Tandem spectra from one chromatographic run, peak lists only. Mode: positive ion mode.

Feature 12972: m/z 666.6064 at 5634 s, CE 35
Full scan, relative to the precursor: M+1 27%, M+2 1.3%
#1 649.6589/448
#2 648.4589/999
#3 635.0241/49
#4 624.5788/100
#5 617.3576/85
#6 599.0086/71
#7 579.5837/92
#8 569.4030/92
#9 536.4337/63
#10 524.4191/49
#11 484.7960/99
#12 464.2617/63
#13 414.1358/236
#14 324.0596/92
#15 283.1396/92
#16 249.0672/85
#17 209.2166/130
#18 206.9268/71

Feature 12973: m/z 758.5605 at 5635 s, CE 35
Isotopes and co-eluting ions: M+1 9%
#1 740.4601/619
#2 739.6348/882
#3 714.7177/999
#4 709.4588/257
#5 683.3372/233
#6 672.4171/286
#7 665.6373/311
#8 634.8284/258
#9 616.8894/285
#10 591.2909/257
#11 573.8146/257
#12 519.4376/364
#13 503.6630/397
#14 501.5594/883
#15 497.2531/338
#16 493.2385/367
#17 481.2193/284
#18 478.3693/311
#19 465.1749/392
#20 390.1383/391
#21 327.0126/232
#22 280.9351/232

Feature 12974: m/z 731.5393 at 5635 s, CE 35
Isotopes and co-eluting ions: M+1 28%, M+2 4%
#1 714.3207/387
#2 713.5023/999
#3 703.9882/150
#4 690.9540/138
#5 687.4600/220
#6 676.3224/149
#7 596.1470/161
#8 591.9432/173
#9 590.6122/152
#10 589.5590/174
#11 577.2687/176
#12 569.4532/235
#13 565.4051/203
#14 527.3554/140
#15 519.2851/255
#16 503.9528/322
#17 474.4723/140
#18 443.4504/331
#19 405.4913/239
#20 383.1740/164
#21 373.3143/173
#22 304.9617/149

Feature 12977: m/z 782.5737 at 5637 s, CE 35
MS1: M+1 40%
#1 765.0331/361
#2 764.3594/999
#3 763.2366/200
#4 754.4058/181
#5 736.6667/259
#6 724.6639/168
#7 722.1318/148
#8 711.5364/136
#9 704.6735/175
#10 681.9973/149
#11 630.5158/293
#12 623.2032/165
#13 611.7263/182
#14 594.1186/268
#15 550.3541/149
#16 525.3131/127
#17 522.8220/175
#18 488.3151/333
#19 452.1625/162
#20 451.1414/187
#21 417.3787/279
#22 299.1582/149

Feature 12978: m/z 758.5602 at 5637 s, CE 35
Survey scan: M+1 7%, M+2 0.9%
#1 749.9156/427
#2 744.5530/555
#3 741.7212/367
#4 740.4476/999
#5 729.6141/653
#6 712.2615/749
#7 683.6582/352
#8 662.4990/227
#9 660.6766/476
#10 628.5117/344
#11 611.5770/493
#12 575.5781/574
#13 518.4721/344
#14 501.4220/297
#15 500.8137/274
#16 492.9821/350
#17 485.4385/227
#18 463.6696/391
#19 429.9475/297
#20 417.1843/250
#21 291.1771/298
#22 270.0132/494

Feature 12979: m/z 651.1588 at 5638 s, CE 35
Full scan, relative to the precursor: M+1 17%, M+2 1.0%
#1 633.4675/60
#2 632.4439/37
#3 627.8211/20
#4 619.4024/12
#5 615.5215/14
#6 607.1340/30
#7 593.0388/13
#8 572.5906/10
#9 565.1138/40
#10 521.5005/10
#11 519.1519/871
#12 501.1911/22
#13 475.1373/33
#14 433.3989/31
#15 432.7941/18
#16 403.2153/20
#17 313.2341/32
#18 271.0658/999
#19 183.8372/16

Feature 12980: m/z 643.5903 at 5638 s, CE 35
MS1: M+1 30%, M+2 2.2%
#1 635.7916/159
#2 627.1054/265
#3 626.4963/999
#4 616.1495/123
#5 612.3998/134
#6 598.2388/392
#7 584.4627/334
#8 576.6498/366
#9 572.5195/132
#10 543.2950/132
#11 542.2404/118
#12 459.6511/268
#13 458.3218/132
#14 370.9283/214
#15 342.3478/159
#16 327.0158/300
#17 298.2809/118
#18 279.7772/159

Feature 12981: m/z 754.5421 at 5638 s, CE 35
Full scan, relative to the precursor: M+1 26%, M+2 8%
#1 736.1884/999
#2 722.0283/402
#3 708.3742/456
#4 693.3819/185
#5 673.1144/209
#6 636.6295/192
#7 632.4505/186
#8 623.4594/161
#9 597.6168/113
#10 590.6557/366
#11 572.6261/353
#12 563.9673/379
#13 511.4714/402
#14 449.9988/210
#15 413.3169/390
#16 411.3141/208
#17 324.3972/234
#18 215.1991/330

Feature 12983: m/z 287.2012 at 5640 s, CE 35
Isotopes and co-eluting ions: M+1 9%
#1 269.1541/733
#2 259.3135/251
#3 245.2830/837
#4 243.2076/208
#5 241.1307/85
#6 231.0402/103
#7 227.2294/999
#8 217.1547/260
#9 203.1523/467
#10 201.1555/150
#11 199.1001/133
#12 189.0999/118
#13 187.0930/105
#14 185.0406/180
#15 177.0694/82
#16 175.0967/73
#17 173.0630/72
#18 171.0901/200
#19 161.0512/70
#20 142.9813/78
#21 136.9338/277
#22 129.0157/70

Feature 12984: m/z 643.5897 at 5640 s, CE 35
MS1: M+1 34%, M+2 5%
#1 627.2211/584
#2 626.4371/999
#3 623.9448/210
#4 614.7166/200
#5 613.3649/82
#6 612.3415/313
#7 609.1166/266
#8 591.3244/95
#9 584.3910/108
#10 581.1884/99
#11 577.4927/178
#12 570.1953/227
#13 552.3582/107
#14 546.6058/109
#15 542.2817/74
#16 529.2581/74
#17 399.3375/124
#18 373.0226/73
#19 350.4124/200
#20 331.2995/82
#21 297.1760/127
#22 264.1229/107

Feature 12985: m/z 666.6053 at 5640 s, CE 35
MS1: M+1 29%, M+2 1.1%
#1 650.3511/144
#2 649.4770/999
#3 648.7224/250
#4 639.1660/110
#5 635.6341/210
#6 628.5453/108
#7 625.9573/99
#8 624.3474/256
#9 621.4041/217
#10 609.3162/79
#11 607.4100/73
#12 581.3188/68
#13 565.3605/57
#14 560.5528/75
#15 546.3866/60
#16 545.3488/95
#17 427.2903/84
#18 407.4013/56
#19 406.7679/65
#20 263.2144/75
#21 262.3153/75
#22 241.1750/70

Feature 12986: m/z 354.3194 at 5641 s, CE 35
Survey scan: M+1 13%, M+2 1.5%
#1 336.3042/79
#2 331.1578/416
#3 313.2959/999
#4 295.2373/76
#5 129.0084/15

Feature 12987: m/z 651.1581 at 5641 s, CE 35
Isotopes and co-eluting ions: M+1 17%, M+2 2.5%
#1 633.3389/39
#2 632.3698/18
#3 619.7755/11
#4 601.1652/11
#5 565.1733/65
#6 535.7308/12
#7 519.2366/633
#8 501.1107/14
#9 495.3416/12
#10 475.0510/36
#11 433.1810/44
#12 403.0558/29
#13 327.1707/12
#14 271.1349/999
#15 184.0923/14

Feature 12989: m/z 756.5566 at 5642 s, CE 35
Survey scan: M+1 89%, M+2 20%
#1 738.5721/893
#2 737.4648/483
#3 724.4907/183
#4 720.8391/182
#5 706.7183/142
#6 698.6161/255
#7 643.7225/156
#8 619.5815/169
#9 570.3264/332
#10 534.9872/319
#11 506.3169/142
#12 503.4438/156
#13 500.9112/239
#14 496.4102/999
#15 478.5695/484
#16 474.2910/211
#17 444.4055/171
#18 423.4246/236
#19 377.3325/143
#20 363.1701/249
#21 294.1883/156
#22 221.9006/156

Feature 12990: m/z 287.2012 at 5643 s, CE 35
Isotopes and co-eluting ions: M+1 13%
#1 269.2941/714
#2 259.2447/263
#3 245.1594/913
#4 244.2300/180
#5 243.1483/207
#6 231.1436/110
#7 227.1734/999
#8 217.2025/217
#9 203.1642/532
#10 202.2295/97
#11 201.1619/118
#12 199.1436/190
#13 189.0889/101
#14 187.1548/98
#15 185.1350/159
#16 177.0960/96
#17 171.0993/146
#18 161.0924/109
#19 159.0818/85
#20 157.0874/107
#21 142.9693/90
#22 136.9949/397

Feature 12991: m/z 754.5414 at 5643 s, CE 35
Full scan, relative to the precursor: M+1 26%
#1 736.5796/518
#2 717.6534/355
#3 705.5132/386
#4 698.7113/324
#5 694.4633/384
#6 693.5750/999
#7 690.2012/385
#8 682.2734/576
#9 666.8792/324
#10 663.8433/386
#11 648.2166/567
#12 608.4557/303
#13 580.6187/515
#14 572.5632/554
#15 570.1870/326
#16 561.4948/645
#17 545.4881/515
#18 490.2202/354
#19 453.4123/325
#20 446.3751/597
#21 443.4498/386
#22 268.2855/385

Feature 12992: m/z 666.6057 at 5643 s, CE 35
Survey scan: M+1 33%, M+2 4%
#1 653.6177/66
#2 649.4191/999
#3 635.7051/155
#4 631.6248/76
#5 615.5697/107
#6 613.3098/71
#7 611.4217/82
#8 607.6834/184
#9 543.1446/83
#10 537.3998/60
#11 521.4384/250
#12 517.1886/54
#13 501.4511/82
#14 481.3945/96
#15 470.1633/71
#16 469.4855/60
#17 417.3613/93
#18 406.8462/163
#19 389.3712/105
#20 362.2527/129
#21 329.1259/59
#22 255.0859/112

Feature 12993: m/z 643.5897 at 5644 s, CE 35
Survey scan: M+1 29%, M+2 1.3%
#1 643.5838/273
#2 629.1812/318
#3 627.3469/586
#4 626.5023/999
#5 625.6157/925
#6 614.7141/322
#7 609.3538/596
#8 600.3074/410
#9 587.3956/271
#10 583.7499/452
#11 569.9211/341
#12 504.4269/202
#13 485.4515/317
#14 470.5620/344
#15 431.3749/225
#16 421.5004/295
#17 420.7728/202
#18 399.2930/340
#19 391.4717/394
#20 344.8395/225
#21 281.0758/248
#22 252.2016/271

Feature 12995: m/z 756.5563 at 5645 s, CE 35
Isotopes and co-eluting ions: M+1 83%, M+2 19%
#1 739.6783/281
#2 738.6710/507
#3 737.9393/999
#4 723.3298/280
#5 720.1759/220
#6 719.4090/412
#7 718.5461/248
#8 714.8719/206
#9 710.4957/508
#10 667.6653/187
#11 656.3918/272
#12 654.4504/164
#13 643.1353/294
#14 607.9279/206
#15 545.4848/209
#16 500.4529/633
#17 496.8586/178
#18 478.1725/308
#19 472.9522/220
#20 470.1298/164
#21 264.2737/164
#22 240.2136/192

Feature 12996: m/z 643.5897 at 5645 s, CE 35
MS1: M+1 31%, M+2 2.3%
#1 626.4162/189
#2 625.5536/999
#3 613.3393/126
#4 611.3660/77
#5 607.8481/162
#6 585.5713/52
#7 584.4072/70
#8 583.5422/69
#9 582.6618/57
#10 561.5104/99
#11 527.5150/112
#12 487.3494/63
#13 445.3784/81
#14 433.3039/99
#15 419.6631/87
#16 393.4321/124
#17 379.0145/83
#18 371.2780/300
#19 361.3475/106
#20 307.3196/69
#21 277.1852/69
#22 267.0481/57

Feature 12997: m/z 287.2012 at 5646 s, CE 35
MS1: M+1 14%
#1 269.2166/626
#2 245.1722/851
#3 243.1561/232
#4 241.2525/72
#5 231.1551/107
#6 227.1889/999
#7 225.1134/92
#8 217.1883/217
#9 203.1844/492
#10 201.1219/137
#11 199.1400/156
#12 189.1568/83
#13 187.0833/84
#14 185.0554/174
#15 177.0779/133
#16 175.1118/89
#17 173.1835/79
#18 171.1408/144
#19 161.1235/84
#20 159.0927/78
#21 143.0303/92
#22 137.0182/318

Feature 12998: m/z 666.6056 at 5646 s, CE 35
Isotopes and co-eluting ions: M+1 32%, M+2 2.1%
#1 658.0983/118
#2 650.2868/105
#3 649.4708/999
#4 639.6169/78
#5 635.6247/185
#6 633.3754/78
#7 631.2858/183
#8 618.3717/55
#9 616.4116/67
#10 614.2553/55
#11 593.7797/177
#12 579.3667/90
#13 573.3681/55
#14 564.6877/114
#15 563.4476/91
#16 540.5645/51
#17 515.1112/67
#18 459.1006/84
#19 453.6696/67
#20 355.3717/72
#21 301.1739/67
#22 215.2733/55

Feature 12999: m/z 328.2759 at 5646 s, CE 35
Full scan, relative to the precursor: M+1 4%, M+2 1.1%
#1 310.2560/999
#2 309.3748/678
#3 300.3094/31
#4 292.3127/37
#5 291.3426/38
#6 282.3304/71
#7 281.2667/41
#8 268.2892/476
#9 250.2049/77
#10 249.2185/44
#11 228.2180/34
#12 227.1302/64
#13 214.1824/46
#14 213.1625/47
#15 169.0726/23
#16 157.0081/31
#17 154.9954/46
#18 151.0223/26
#19 142.8134/41
#20 129.9925/23
#21 128.9220/61
#22 110.9870/31

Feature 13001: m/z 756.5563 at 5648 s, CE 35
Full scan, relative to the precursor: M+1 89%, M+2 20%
#1 738.4561/779
#2 737.5606/703
#3 733.3366/262
#4 729.7966/241
#5 727.8282/242
#6 715.0117/242
#7 714.2637/999
#8 709.3194/647
#9 700.5002/276
#10 695.3791/511
#11 616.0176/304
#12 588.3753/303
#13 582.0765/469
#14 541.6123/414
#15 525.1487/411
#16 500.4764/473
#17 496.5120/221
#18 478.4425/345
#19 477.2647/222
#20 457.5463/282
#21 434.7018/324
#22 392.6747/245

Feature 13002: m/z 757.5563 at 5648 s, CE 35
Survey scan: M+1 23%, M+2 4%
#1 739.5593/999
#2 738.5655/703
#3 725.8138/214
#4 697.8566/176
#5 673.5227/267
#6 659.6623/607
#7 650.4919/280
#8 627.9184/249
#9 625.6320/230
#10 602.7265/248
#11 500.5497/627
#12 496.4103/621
#13 478.4300/177
#14 472.4603/212
#15 419.3436/195
#16 405.0479/456
#17 394.2242/267
#18 391.3026/307
#19 376.3756/266
#20 370.9233/215
#21 368.1311/194
#22 349.1368/194

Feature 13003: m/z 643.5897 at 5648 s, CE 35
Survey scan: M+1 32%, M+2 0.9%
#1 626.3636/236
#2 625.3339/999
#3 623.3986/72
#4 614.7581/111
#5 598.6802/115
#6 597.4301/111
#7 587.5898/97
#8 583.3989/144
#9 569.3535/109
#10 560.3366/66
#11 557.0195/103
#12 543.3944/84
#13 514.2447/78
#14 485.0755/88
#15 478.4810/138
#16 471.1007/168
#17 434.5284/72
#18 377.3572/72
#19 356.1190/159
#20 267.2269/72
#21 209.2514/147
#22 202.7896/84

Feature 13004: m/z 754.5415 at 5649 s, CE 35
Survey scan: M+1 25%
#1 736.5267/370
#2 735.5695/815
#3 728.4648/289
#4 711.4872/290
#5 695.0488/321
#6 694.3568/262
#7 693.4624/712
#8 669.8232/235
#9 655.1275/350
#10 590.1265/999
#11 563.3599/431
#12 516.3876/260
#13 497.1057/371
#14 496.2142/577
#15 439.1055/290
#16 404.3097/702
#17 394.8074/268
#18 392.1271/289
#19 389.3619/290
#20 332.6811/210
#21 293.2031/262
#22 231.1420/317

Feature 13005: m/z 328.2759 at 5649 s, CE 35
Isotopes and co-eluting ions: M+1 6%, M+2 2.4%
#1 310.2375/999
#2 309.3768/835
#3 300.2763/31
#4 292.3430/52
#5 286.3217/71
#6 281.2682/28
#7 268.2450/344
#8 250.2881/73
#9 249.2542/101
#10 228.2502/32
#11 227.1515/80
#12 214.1775/58
#13 213.0355/60
#14 183.1542/22
#15 168.9393/24
#16 155.0421/46
#17 143.0379/41
#18 141.0506/28
#19 137.1161/27
#20 129.0669/65
#21 111.0316/34
#22 96.9007/30

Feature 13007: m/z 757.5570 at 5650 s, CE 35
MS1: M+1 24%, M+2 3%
#1 739.6185/532
#2 738.8305/999
#3 713.6378/220
#4 697.5912/235
#5 682.5061/176
#6 662.5005/245
#7 659.3887/167
#8 643.5799/141
#9 627.2017/185
#10 617.5345/162
#11 584.3683/148
#12 553.4147/160
#13 552.2214/197
#14 530.9078/171
#15 519.4384/137
#16 501.6100/160
#17 500.7352/173
#18 495.4861/148
#19 479.4000/159
#20 475.4414/136
#21 465.1526/198
#22 259.1536/148

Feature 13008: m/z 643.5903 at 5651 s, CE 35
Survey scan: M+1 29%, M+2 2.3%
#1 634.9155/57
#2 626.3241/283
#3 625.3912/999
#4 608.1053/128
#5 607.4246/134
#6 598.4858/73
#7 582.4539/67
#8 576.6496/78
#9 572.2025/73
#10 567.1245/89
#11 547.6016/89
#12 506.9952/62
#13 489.2630/110
#14 471.2983/61
#15 463.1724/67
#16 452.6534/74
#17 407.0904/98
#18 360.0576/67
#19 345.0915/79
#20 335.3197/183
#21 264.8772/67
#22 233.0780/136

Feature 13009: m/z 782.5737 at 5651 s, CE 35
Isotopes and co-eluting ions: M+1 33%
#1 765.6627/665
#2 764.7331/544
#3 739.3696/537
#4 737.4318/553
#5 727.5278/517
#6 723.7496/692
#7 720.3849/999
#8 711.3619/240
#9 651.6024/240
#10 585.3477/296
#11 580.4634/378
#12 575.2885/267
#13 555.0792/298
#14 513.6613/412
#15 504.4697/268
#16 500.3903/715
#17 476.1334/349
#18 389.1864/268
#19 347.3895/268
#20 333.2209/296
#21 324.3118/296
#22 270.7661/187

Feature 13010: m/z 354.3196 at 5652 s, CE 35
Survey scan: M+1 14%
#1 337.1974/23
#2 336.3459/124
#3 331.0607/457
#4 313.2840/999
#5 295.1762/92
#6 131.0559/11
#7 128.8506/26

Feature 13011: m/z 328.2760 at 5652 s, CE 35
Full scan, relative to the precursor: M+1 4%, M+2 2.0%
#1 310.2861/999
#2 309.2004/539
#3 291.2498/38
#4 282.2971/61
#5 281.1105/38
#6 268.2743/222
#7 250.2867/49
#8 249.2141/70
#9 228.1574/30
#10 227.1132/74
#11 214.1768/36
#12 213.0213/73
#13 199.0909/22
#14 169.0582/29
#15 157.0620/24
#16 155.0194/26
#17 145.0185/24
#18 142.9624/37
#19 130.8387/23
#20 130.0020/32
#21 128.9643/76
#22 97.0186/36

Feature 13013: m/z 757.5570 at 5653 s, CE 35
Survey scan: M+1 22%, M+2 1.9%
#1 748.2169/262
#2 739.5169/999
#3 738.5316/550
#4 725.4937/283
#5 720.7383/345
#6 706.9406/249
#7 697.3184/760
#8 695.9096/381
#9 664.4501/242
#10 657.7924/483
#11 639.5740/221
#12 577.1895/283
#13 574.4456/262
#14 554.5482/304
#15 541.2701/561
#16 540.5197/304
#17 521.4468/283
#18 507.2058/221
#19 497.7857/612
#20 483.5000/370
#21 425.0904/242
#22 407.3063/244

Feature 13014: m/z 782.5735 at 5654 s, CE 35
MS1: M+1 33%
#1 766.2698/165
#2 765.5764/999
#3 747.9613/125
#4 738.9047/149
#5 732.5285/126
#6 723.4586/116
#7 697.4294/116
#8 666.5252/106
#9 634.8906/145
#10 618.9136/285
#11 591.1124/96
#12 589.1547/136
#13 575.7524/145
#14 558.1526/106
#15 523.4165/96
#16 520.5098/357
#17 502.5345/96
#18 465.6983/126
#19 433.4787/171
#20 410.1977/205
#21 376.6823/136
#22 346.0222/175

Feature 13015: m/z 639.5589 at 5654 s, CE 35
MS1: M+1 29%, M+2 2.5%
#1 621.5739/999
#2 611.5471/113
#3 610.6757/54
#4 607.3557/27
#5 604.7895/29
#6 601.4649/36
#7 598.4228/46
#8 595.4848/30
#9 575.6125/31
#10 567.6609/35
#11 539.7075/31
#12 407.1785/370
#13 389.2522/489
#14 387.2229/151
#15 371.3774/197
#16 370.3825/32
#17 369.0613/38
#18 325.2890/38
#19 290.9925/29
#20 245.0413/29
#21 207.0914/29
#22 203.0952/47

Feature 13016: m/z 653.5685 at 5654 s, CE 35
#1 635.7394/999
#2 635.0676/42
#3 631.8880/58
#4 609.4883/65
#5 607.5239/28
#6 599.4348/49
#7 593.6046/24
#8 551.1573/27
#9 521.1668/164
#10 520.4139/47
#11 491.3752/32
#12 403.2761/79
#13 401.1051/45
#14 389.4109/57
#15 383.4227/183
#16 355.0825/24
#17 343.2206/24
#18 323.3506/37
#19 273.2610/99
#20 272.1758/49
#21 271.1265/43
#22 247.1593/34

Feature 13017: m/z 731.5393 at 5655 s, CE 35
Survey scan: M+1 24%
#1 715.1176/502
#2 714.2466/999
#3 711.3586/333
#4 696.3250/284
#5 686.5799/357
#6 678.3394/260
#7 647.1357/283
#8 611.6048/556
#9 590.1805/364
#10 587.4102/284
#11 575.1025/260
#12 550.0840/389
#13 547.4690/369
#14 521.7418/849
#15 477.3739/259
#16 466.9067/214
#17 464.5354/235
#18 463.1071/309
#19 450.8792/235
#20 443.4092/263
#21 438.3135/309
#22 230.8914/363

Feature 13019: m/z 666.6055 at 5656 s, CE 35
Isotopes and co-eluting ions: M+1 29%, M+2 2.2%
#1 648.6381/999
#2 644.4902/182
#3 630.1132/240
#4 623.5832/95
#5 621.7272/88
#6 619.1114/111
#7 617.3224/88
#8 599.5740/130
#9 595.6334/116
#10 592.3019/123
#11 577.4832/77
#12 544.2998/218
#13 536.6655/165
#14 535.3227/95
#15 465.3354/211
#16 445.8608/138
#17 416.2075/81
#18 397.3923/74
#19 375.1915/130
#20 353.4088/109
#21 338.2436/109
#22 249.2575/116

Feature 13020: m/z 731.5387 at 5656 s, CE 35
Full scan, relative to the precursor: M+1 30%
#1 722.6467/566
#2 716.6061/354
#3 713.6755/948
#4 703.6431/354
#5 673.9009/921
#6 663.5309/966
#7 643.4959/462
#8 635.7590/355
#9 627.1525/523
#10 613.4847/523
#11 597.8851/999
#12 595.1152/537
#13 551.4888/537
#14 547.5262/332
#15 517.8529/618
#16 489.3162/398
#17 428.1904/415
#18 389.2108/353
#19 377.3841/339
#20 351.2249/354
#21 233.0222/324
#22 223.0164/476

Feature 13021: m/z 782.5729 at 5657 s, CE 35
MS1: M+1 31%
#1 765.2621/999
#2 739.4960/172
#3 727.6379/249
#4 723.1205/220
#5 721.3801/245
#6 708.1443/142
#7 633.8389/202
#8 632.2097/187
#9 585.5416/143
#10 584.4797/269
#11 570.3790/284
#12 532.5560/220
#13 520.4282/99
#14 493.4445/172
#15 419.2211/127
#16 342.3127/113
#17 297.3295/114
#18 226.0867/217
#19 217.1869/172

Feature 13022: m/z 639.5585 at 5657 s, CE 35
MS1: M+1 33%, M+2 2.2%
#1 621.5350/999
#2 611.6230/216
#3 603.2410/40
#4 579.5306/60
#5 575.0671/23
#6 551.6559/67
#7 543.8728/25
#8 507.2396/49
#9 497.5854/29
#10 487.1360/25
#11 407.0146/119
#12 389.2809/592
#13 387.2032/220
#14 371.1506/77
#15 359.3542/27
#16 326.9278/49
#17 317.1031/53
#18 305.1182/23
#19 258.1073/25
#20 245.2110/29
#21 191.0901/23
#22 188.9597/36

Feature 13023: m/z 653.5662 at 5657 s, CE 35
#1 635.5887/999
#2 622.8393/29
#3 617.4357/24
#4 601.1615/32
#5 599.5564/50
#6 521.1861/138
#7 439.4012/43
#8 431.8325/33
#9 403.1730/41
#10 401.2528/81
#11 389.3348/31
#12 387.3141/34
#13 383.2903/115
#14 371.1367/55
#15 345.4153/34
#16 273.1198/77
#17 272.0607/86
#18 271.1505/130
#19 265.2896/39
#20 234.2117/42
#21 204.9698/27
#22 201.1277/60

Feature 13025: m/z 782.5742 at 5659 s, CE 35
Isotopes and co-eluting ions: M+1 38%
#1 764.5849/412
#2 763.6409/999
#3 734.0538/623
#4 725.6823/307
#5 723.6077/278
#6 711.3044/480
#7 702.6569/307
#8 682.2867/250
#9 631.4525/429
#10 630.7885/429
#11 629.5312/336
#12 609.7241/483
#13 597.7956/751
#14 574.5610/280
#15 559.4978/567
#16 527.5396/335
#17 522.4680/393
#18 505.1733/365
#19 340.1812/336
#20 314.2560/550
#21 313.0569/278
#22 295.2409/310

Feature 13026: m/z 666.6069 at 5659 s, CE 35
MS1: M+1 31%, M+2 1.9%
#1 649.6250/186
#2 648.3521/999
#3 639.7652/175
#4 638.5341/450
#5 629.8464/163
#6 609.5260/126
#7 579.3278/126
#8 575.9683/190
#9 568.9205/239
#10 550.6487/144
#11 548.0696/154
#12 546.5331/98
#13 545.3206/127
#14 532.2745/144
#15 524.0815/108
#16 520.5700/81
#17 477.2018/271
#18 415.1892/126
#19 370.8496/154
#20 336.2714/108
#21 278.1337/116
#22 245.9939/117

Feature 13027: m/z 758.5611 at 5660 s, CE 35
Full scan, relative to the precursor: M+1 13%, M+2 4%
#1 750.0587/596
#2 741.4210/236
#3 740.5014/999
#4 726.8355/257
#5 724.5353/564
#6 711.7043/833
#7 708.8357/345
#8 699.9605/293
#9 671.9490/346
#10 670.5234/433
#11 654.8431/340
#12 595.6170/392
#13 583.6421/387
#14 576.5344/439
#15 575.7462/225
#16 572.2328/344
#17 564.3315/294
#18 505.4067/294
#19 501.3278/225
#20 490.2891/224
#21 408.7956/316
#22 312.8112/387

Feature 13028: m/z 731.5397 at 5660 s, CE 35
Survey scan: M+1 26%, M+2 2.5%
#1 713.6476/660
#2 712.9120/999
#3 712.0748/179
#4 708.1826/433
#5 703.8992/210
#6 701.7109/195
#7 695.6749/371
#8 685.2119/602
#9 657.2634/392
#10 650.7278/205
#11 644.5897/180
#12 631.3917/195
#13 614.8218/526
#14 604.6225/247
#15 602.7968/234
#16 601.5485/205
#17 575.5275/179
#18 551.7985/484
#19 544.0416/357
#20 489.2676/179
#21 471.3766/205
#22 226.9851/192

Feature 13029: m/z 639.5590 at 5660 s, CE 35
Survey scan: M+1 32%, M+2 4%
#1 621.5757/999
#2 620.7536/145
#3 611.5501/213
#4 596.9781/43
#5 593.2051/63
#6 591.4932/45
#7 576.4092/48
#8 555.7605/57
#9 530.2200/45
#10 523.5625/60
#11 469.4473/54
#12 406.8697/303
#13 404.9049/79
#14 389.4207/676
#15 387.2632/370
#16 375.8989/53
#17 373.3657/120
#18 371.2865/252
#19 343.2277/42
#20 313.0113/66
#21 307.0495/46
#22 204.8529/111

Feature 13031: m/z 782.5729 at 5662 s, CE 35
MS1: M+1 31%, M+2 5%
#1 765.5447/375
#2 763.9125/888
#3 746.7050/410
#4 744.1541/313
#5 737.6031/377
#6 736.4277/750
#7 723.3646/475
#8 722.5023/523
#9 711.5408/376
#10 704.6588/426
#11 654.6847/443
#12 599.2549/377
#13 597.4160/734
#14 591.8871/999
#15 572.6880/386
#16 569.3605/312
#17 566.5961/377
#18 518.5553/449
#19 504.4457/474
#20 503.1771/580
#21 502.4278/444
#22 494.2761/745

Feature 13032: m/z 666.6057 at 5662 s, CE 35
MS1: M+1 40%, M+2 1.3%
#1 649.6002/161
#2 648.4642/999
#3 647.6846/139
#4 635.3712/152
#5 625.6433/117
#6 620.0507/191
#7 609.4042/106
#8 606.4837/283
#9 586.4963/139
#10 580.9357/139
#11 542.0545/167
#12 537.4462/172
#13 528.4433/106
#14 525.4371/131
#15 499.3460/106
#16 478.5178/120
#17 408.7188/96
#18 392.4293/84
#19 385.1181/400
#20 322.1528/106
#21 303.1945/216

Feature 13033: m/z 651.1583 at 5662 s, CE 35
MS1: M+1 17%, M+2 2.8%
#1 633.5517/36
#2 632.5809/22
#3 565.1157/93
#4 519.7489/12
#5 519.1097/676
#6 501.0507/31
#7 475.2603/17
#8 433.1164/18
#9 403.0320/39
#10 313.2809/10
#11 271.0824/999

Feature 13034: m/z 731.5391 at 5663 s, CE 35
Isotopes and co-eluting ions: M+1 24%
#1 714.7155/228
#2 713.9014/200
#3 713.2271/999
#4 697.1172/182
#5 695.1844/559
#6 692.7427/320
#7 685.1485/213
#8 681.5457/319
#9 677.4256/180
#10 649.5786/211
#11 639.3903/216
#12 625.4755/204
#13 595.5242/219
#14 568.1315/243
#15 565.3849/192
#16 555.2696/208
#17 532.9524/204
#18 521.3624/192
#19 479.1314/194
#20 399.3022/194
#21 391.3244/472
#22 377.3499/216

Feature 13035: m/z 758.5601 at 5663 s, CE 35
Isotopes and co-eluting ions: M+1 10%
#1 741.3447/806
#2 740.4532/611
#3 727.5282/515
#4 712.4329/418
#5 683.7137/706
#6 668.7242/513
#7 645.5864/709
#8 636.5884/758
#9 625.7036/466
#10 624.7338/522
#11 595.5687/611
#12 575.3879/611
#13 573.4631/369
#14 521.2125/584
#15 495.6887/467
#16 478.4376/467
#17 406.3104/767
#18 379.2339/515
#19 319.0743/467
#20 307.0052/928
#21 281.3095/999
#22 279.3488/902

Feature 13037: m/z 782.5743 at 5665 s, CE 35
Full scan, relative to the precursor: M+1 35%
#1 774.1637/156
#2 764.4062/999
#3 759.1754/275
#4 747.3348/156
#5 733.0044/179
#6 729.1985/168
#7 728.4473/308
#8 723.4769/149
#9 721.4389/182
#10 705.5376/179
#11 697.4969/156
#12 674.3675/110
#13 670.6836/110
#14 654.2189/147
#15 640.4212/160
#16 591.7473/135
#17 560.5897/134
#18 520.5538/191
#19 504.2243/122
#20 478.4817/299
#21 415.4536/179
#22 349.1449/121

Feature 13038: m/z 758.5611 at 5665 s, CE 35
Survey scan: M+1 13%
#1 741.3063/334
#2 740.3960/999
#3 712.5726/213
#4 709.3947/267
#5 708.1015/284
#6 704.3277/280
#7 684.4128/247
#8 660.6863/165
#9 659.8626/246
#10 622.5104/213
#11 619.7178/187
#12 615.4466/179
#13 604.4550/284
#14 589.9158/213
#15 573.6765/162
#16 514.5816/181
#17 504.0134/577
#18 495.3605/284
#19 477.8200/212
#20 477.0125/331
#21 455.3258/235
#22 287.2077/179

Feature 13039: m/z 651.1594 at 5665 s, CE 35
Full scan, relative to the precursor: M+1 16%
#1 633.3475/30
#2 632.2278/24
#3 619.3549/11
#4 590.0934/16
#5 565.0980/52
#6 519.1453/644
#7 475.2123/20
#8 433.1015/55
#9 403.2422/29
#10 312.9210/11
#11 271.1129/999
#12 183.9729/11

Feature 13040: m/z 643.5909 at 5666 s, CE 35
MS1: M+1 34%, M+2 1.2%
#1 627.2839/239
#2 626.3848/999
#3 613.2830/283
#4 611.8707/160
#5 609.4671/144
#6 608.3125/161
#7 598.1996/440
#8 584.9984/130
#9 572.2372/160
#10 570.6993/254
#11 560.4280/115
#12 558.7057/235
#13 555.3834/102
#14 541.3596/299
#15 523.4673/185
#16 500.0474/115
#17 496.1929/145
#18 469.7690/224
#19 446.0458/220
#20 394.8455/86
#21 299.8549/130
#22 265.2500/131

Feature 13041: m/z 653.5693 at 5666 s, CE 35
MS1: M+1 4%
#1 635.7490/999
#2 635.1306/157
#3 607.5146/36
#4 600.6816/51
#5 567.0199/26
#6 563.6746/64
#7 551.5529/23
#8 521.0822/125
#9 501.7751/26
#10 455.0091/20
#11 451.4553/25
#12 438.2938/21
#13 434.6531/30
#14 427.4442/25
#15 403.4398/66
#16 389.3372/58
#17 383.3332/209
#18 341.1875/43
#19 273.0456/57
#20 272.0576/106
#21 271.1238/192
#22 201.2067/64

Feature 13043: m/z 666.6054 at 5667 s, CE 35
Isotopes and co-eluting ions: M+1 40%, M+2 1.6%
#1 649.4360/999
#2 631.4877/193
#3 629.6850/71
#4 623.9525/97
#5 623.2362/235
#6 621.1031/92
#7 599.6675/84
#8 593.3132/106
#9 569.4275/91
#10 525.3357/594
#11 487.9464/112
#12 477.6965/97
#13 465.4317/84
#14 415.4293/77
#15 403.2728/84
#16 376.0876/125
#17 363.2670/139
#18 311.2213/216
#19 293.0890/121
#20 273.3366/73
#21 263.1135/71
#22 257.2077/70

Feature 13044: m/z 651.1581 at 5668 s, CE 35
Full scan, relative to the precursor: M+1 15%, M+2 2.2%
#1 633.5168/49
#2 632.5907/51
#3 565.1995/37
#4 519.1295/680
#5 475.2009/23
#6 433.0976/51
#7 326.7974/13
#8 271.0627/999
#9 184.0996/11

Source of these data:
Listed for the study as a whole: Petroselinum crispum, blank sample
Instrument: LTQ-FT (Thermo Fisher Scientific)
Sample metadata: tissue: root; organism: Petroselinum crispum; cultivar: Paramount
Study: LC-MS analysis of parsley
